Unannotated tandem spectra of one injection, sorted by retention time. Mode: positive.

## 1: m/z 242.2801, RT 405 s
85.101,5
128.024,9
198.089,7
198.193,10
204.893,7
242.284,100

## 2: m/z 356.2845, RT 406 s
95.020,23
131.087,20
146.109,30
147.086,34
156.847,28
176.998,23
189.009,20
195.048,27
214.097,30
222.204,23
222.984,30
235.114,29
328.808,36
340.358,41
356.286,100

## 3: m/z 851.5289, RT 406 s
87.043,11
126.025,8
136.916,6
163.151,9
178.906,11
183.149,6
185.133,8
204.092,8
293.312,9
303.184,7
303.892,6
312.934,9
326.299,9
343.167,6
378.842,6
465.228,9
533.013,8
534.995,9
540.271,10
564.155,6
584.023,10
621.192,10
645.427,7
677.064,8
705.486,9
738.252,7
748.881,8
756.656,6
809.488,8
828.694,9
835.918,7
837.286,6
841.383,7
844.972,9
847.479,7
851.533,100

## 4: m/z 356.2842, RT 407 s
77.006,51
79.000,63
93.059,69
100.070,83
101.044,86
119.071,49
147.088,71
186.050,46
189.046,54
225.011,60
272.030,54
281.299,69
288.928,49
313.289,86
317.129,63
333.180,57
338.344,57
347.159,100
354.242,60
356.288,83

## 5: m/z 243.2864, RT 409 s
83.085,23
85.101,66
107.966,24
178.018,29
243.287,100

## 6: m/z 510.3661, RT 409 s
123.113,9
134.075,8
142.026,100
143.029,17
161.133,7
175.149,8
177.018,8
177.114,14
177.140,7
179.181,6
191.068,6
205.199,9
207.104,7
215.029,9
253.148,8
265.133,6
269.165,7
274.113,6
283.095,7
323.109,8
339.275,6
341.283,6
345.194,6
353.296,7
365.132,7
369.354,53
370.357,15
421.241,6
443.817,7
463.061,7
493.328,6
507.347,15
508.169,6
508.355,6
508.510,7
510.374,6

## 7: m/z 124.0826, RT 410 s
123.092,13
123.901,3
124.035,3
124.086,100

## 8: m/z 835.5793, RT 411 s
132.985,10
184.069,34
227.956,7
284.919,7
286.990,8
293.282,6
297.121,10
318.310,9
337.104,7
337.271,7
358.978,6
365.333,7
376.114,6
386.960,8
408.340,7
444.203,7
452.858,8
503.937,7
509.172,7
528.808,12
554.964,7
571.405,7
574.522,6
580.974,6
585.246,9
617.000,6
651.502,8
704.643,8
744.969,11
767.574,10
777.623,12
799.004,7
803.448,9
832.680,28
833.660,18
835.579,100

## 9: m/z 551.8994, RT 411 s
117.093,74
118.071,69
118.092,64
175.142,67
177.141,49
189.096,49
198.875,49
215.146,92
228.947,64
229.199,87
230.010,85
233.178,46
244.161,77
247.111,54
254.203,46
255.145,46
263.101,74
274.270,54
298.334,46
350.919,67
369.336,82
467.122,46
489.280,85
501.455,49
505.224,49
525.786,46
535.259,85
541.159,49
543.393,69
543.870,62
544.881,100
549.407,51
549.612,49

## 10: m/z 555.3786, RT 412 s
80.946,11
99.079,10
154.927,13
161.136,12
173.014,11
186.127,29
203.145,16
204.258,11
206.050,12
242.274,12
251.178,12
261.066,11
270.217,10
279.121,9
313.208,10
315.322,11
353.098,8
367.317,14
369.341,8
389.312,12
407.307,9
427.346,11
427.944,11
447.286,9
509.407,12
520.435,14
524.937,17
544.339,10
551.982,13
552.510,15
553.352,19
555.377,100

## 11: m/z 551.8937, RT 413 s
117.088,100
129.095,31
134.971,25
145.023,29
174.096,25
184.051,27
186.127,87
195.003,36
211.087,31
264.954,29
277.201,36
278.903,49
282.065,28
288.924,29
292.033,31
292.848,31
316.991,27
369.340,57
371.253,32
411.073,41
445.270,32
448.289,41
452.131,32
485.843,41
488.972,28
513.972,29
543.386,39
544.396,45
545.014,36
547.063,32
549.313,65

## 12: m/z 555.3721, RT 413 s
99.082,18
117.086,6
118.097,7
131.008,11
175.134,17
226.955,7
232.260,5
236.970,6
244.176,7
245.164,10
263.991,13
285.185,9
298.046,10
313.192,8
348.926,8
369.333,8
415.351,6
422.247,6
429.295,10
435.272,10
463.181,7
475.921,6
483.863,6
496.941,11
508.136,11
553.332,14
553.794,9
555.379,100

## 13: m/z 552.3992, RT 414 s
81.033,45
88.039,36
121.099,43
128.953,45
153.096,50
167.088,59
175.134,100
178.936,34
200.171,48
204.946,38
215.144,34
229.204,43
244.170,50
251.189,34
267.119,47
269.142,43
298.349,40
301.036,47
310.312,33
313.199,47
348.135,38
373.951,31
388.966,31
429.285,36
444.266,93
447.290,55
457.894,47
459.732,74
489.308,36
520.274,45
540.297,36
545.351,33
549.325,41
550.312,34
550.640,76

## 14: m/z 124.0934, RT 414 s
79.060,100

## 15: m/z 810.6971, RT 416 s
121.100,5
184.007,5
184.071,32
223.198,5
226.958,6
245.146,5
251.179,5
252.268,18
263.869,7
264.271,100
265.269,10
265.805,7
282.282,15
351.163,5
366.141,8
378.359,7
534.517,5
550.543,6
551.609,6
552.531,15
601.628,9
614.624,6
620.834,5
630.619,18
630.648,17
631.613,8
715.450,5
752.558,7
784.705,5
792.675,17
793.439,6
793.645,7
793.683,10
806.667,10
807.652,7
808.669,7

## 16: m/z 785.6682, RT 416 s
108.056,6
124.999,12
140.066,7
146.988,6
166.059,8
166.999,7
184.073,100
229.079,7
236.241,13
252.266,12
264.271,83
265.274,23
281.000,6
282.281,47
283.253,8
293.954,7
296.870,6
310.068,6
399.063,6
447.023,6
462.878,7
479.851,6
522.540,14
522.667,10
523.542,9
560.035,7
584.591,5
589.601,6
604.567,7
604.607,25
610.579,6
643.019,10
766.641,16
767.154,5
767.644,8
782.542,14

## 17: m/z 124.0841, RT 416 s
84.062,8
107.061,8
115.962,8
124.088,100

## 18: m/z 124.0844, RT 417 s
107.061,6
124.086,100

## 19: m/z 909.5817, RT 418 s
158.962,13
169.033,7
173.025,9
173.134,7
206.895,7
261.164,8
284.018,7
317.072,9
317.930,6
325.982,6
337.203,7
355.204,7
365.129,8
398.854,6
416.229,7
426.937,6
454.307,9
495.291,6
645.324,10
648.640,7
693.980,6
735.478,6
763.735,7
770.932,6
784.767,7
805.549,7
846.960,8
863.316,7
863.567,10
864.135,8
864.577,10
871.305,7
905.658,11
906.541,8
907.563,13
909.586,100

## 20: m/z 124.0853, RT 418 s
84.039,4
102.034,8
107.061,3
124.088,100

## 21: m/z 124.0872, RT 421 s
85.746,3
124.087,100

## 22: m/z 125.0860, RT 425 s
85.046,12
106.882,8
107.117,10
111.995,15
120.009,15
125.084,100

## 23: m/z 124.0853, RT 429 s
83.060,3
84.042,3
122.082,2
124.087,100

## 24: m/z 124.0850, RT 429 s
123.056,4
123.091,9
124.004,3
124.087,100

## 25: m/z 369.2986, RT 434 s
97.101,8
113.078,6
117.102,9
120.088,8
123.079,9
123.113,6
135.947,5
173.002,6
201.125,8
233.220,10
247.944,6
251.135,8
254.902,5
282.054,6
299.237,5
303.875,6
314.127,10
324.323,6
335.145,5
343.061,7
344.214,6
346.309,7
367.170,8
369.295,100

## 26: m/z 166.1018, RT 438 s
80.949,7
84.960,10
107.061,7
110.055,7
124.087,72
125.996,5
139.107,6
148.092,7
149.087,15
162.002,7
166.099,100

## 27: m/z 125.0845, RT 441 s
84.043,30
84.058,45
84.963,50
125.088,100

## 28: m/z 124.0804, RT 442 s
79.053,81
83.064,85
115.965,89
116.975,100

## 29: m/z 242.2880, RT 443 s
85.101,10
153.995,11
184.203,6
225.092,6
242.285,100

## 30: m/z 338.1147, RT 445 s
80.949,57
95.092,81
173.095,60
181.193,43
191.108,67
252.969,57
265.923,43
279.163,100

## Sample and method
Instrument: impact
Run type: blank
Method: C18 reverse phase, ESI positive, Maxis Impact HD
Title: Malawi Legume Study
Repository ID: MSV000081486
